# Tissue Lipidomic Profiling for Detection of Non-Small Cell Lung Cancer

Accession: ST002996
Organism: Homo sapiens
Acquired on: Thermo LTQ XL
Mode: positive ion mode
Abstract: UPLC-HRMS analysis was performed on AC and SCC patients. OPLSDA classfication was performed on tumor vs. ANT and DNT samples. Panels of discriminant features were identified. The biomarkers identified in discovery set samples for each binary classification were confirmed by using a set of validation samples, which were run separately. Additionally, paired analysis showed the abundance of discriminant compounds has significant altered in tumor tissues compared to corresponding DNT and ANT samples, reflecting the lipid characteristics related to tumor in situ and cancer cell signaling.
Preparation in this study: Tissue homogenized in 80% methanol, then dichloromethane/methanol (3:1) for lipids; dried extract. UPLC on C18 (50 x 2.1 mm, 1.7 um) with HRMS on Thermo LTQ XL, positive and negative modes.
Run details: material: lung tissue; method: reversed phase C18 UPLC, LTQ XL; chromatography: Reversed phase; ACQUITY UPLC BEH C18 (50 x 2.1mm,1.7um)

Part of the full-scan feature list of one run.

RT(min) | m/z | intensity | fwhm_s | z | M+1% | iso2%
16.68 | 806.7582 | 3.6e5 | 15 | 1 | 59 | -
16.68 | 794.7576 | 2.6e5 | 10 | 1 | 55 | -
16.68 | 507.4229 | 1.4e5 | 15 | - | - | -
16.71 | 100.3110 | 1.8e6 | 13 | - | - | -
16.71 | 603.5338 | 8.6e5 | 15 | 1 | 40 | -
16.71 | 820.7736 | 2.5e5 | 17 | 1 | 77 | -
16.71 | 680.4786 | 1.5e5 | 22 | - | - | -
16.71 | 344.2273 | 1.4e5 | 12 | - | - | -
16.74 | 972.8932 | 2.9e6 | 12 | 1 | 67 | -
16.74 | 986.9085 | 2.8e6 | 13 | 1 | 69 | -
16.74 | 100.4239 | 1.9e6 | 8 | - | - | -
16.74 | 577.5180 | 1.4e6 | 12 | 1 | 46 | 14
16.74 | 100.5354 | 5.1e5 | 10 | - | - | -
16.74 | 940.8290 | 4.1e5 | 20 | 1 | 61 | -
16.74 | 850.8691 | 4.0e5 | 8 | - | - | -
16.74 | 998.9074 | 3.7e5 | 17 | 1 | 61 | -
16.74 | 105.2082 | 2.6e5 | 7 | - | - | -
16.74 | 219.1983 | 2.3e5 | 10 | - | - | -
16.74 | 910.8198 | 2.2e5 | 23 | - | - | -
16.74 | 106.8770 | 1.8e5 | 7 | - | - | -
16.74 | 161.1323 | 1.5e5 | 13 | - | - | -
16.74 | 309.2267 | 1.2e5 | 13 | - | - | -
16.74 | 102.3168 | 1.1e5 | 8 | - | - | -
16.76 | 668.6325 | 2.2e6 | 10 | 1 | 49 | 9
16.76 | 876.7094 | 7.9e5 | 10 | - | - | -
16.76 | 858.7893 | 3.6e5 | 13 | 1 | 62 | -
16.76 | 695.6516 | 2.9e5 | 8 | - | - | -
16.76 | 103.8748 | 1.4e5 | 12 | - | - | -
16.79 | 907.7705 | 2.9e6 | 17 | 1 | 63 | -
16.79 | 855.7394 | 2.1e6 | 20 | 1 | 55 | -
16.79 | 897.7289 | 2.0e6 | 15 | 1 | 62 | -
16.79 | 908.8578 | 1.5e6 | 32 | 1 | 55 | 19
16.79 | 923.7447 | 1.1e6 | 17 | 1 | 66 | -
16.79 | 871.7134 | 8.9e5 | 17 | 1 | 58 | 27
16.79 | 100.4219 | 8.7e5 | 7 | - | - | -
16.79 | 829.7227 | 6.6e5 | 25 | 1 | 50 | 20
16.79 | 933.7878 | 4.0e5 | 15 | 1 | 61 | -
16.79 | 884.8042 | 3.9e5 | 12 | 1 | 53 | -
16.79 | 502.2923 | 3.7e5 | 8 | - | - | -
16.79 | 1012.9234 | 3.1e5 | 15 | 1 | 64 | -
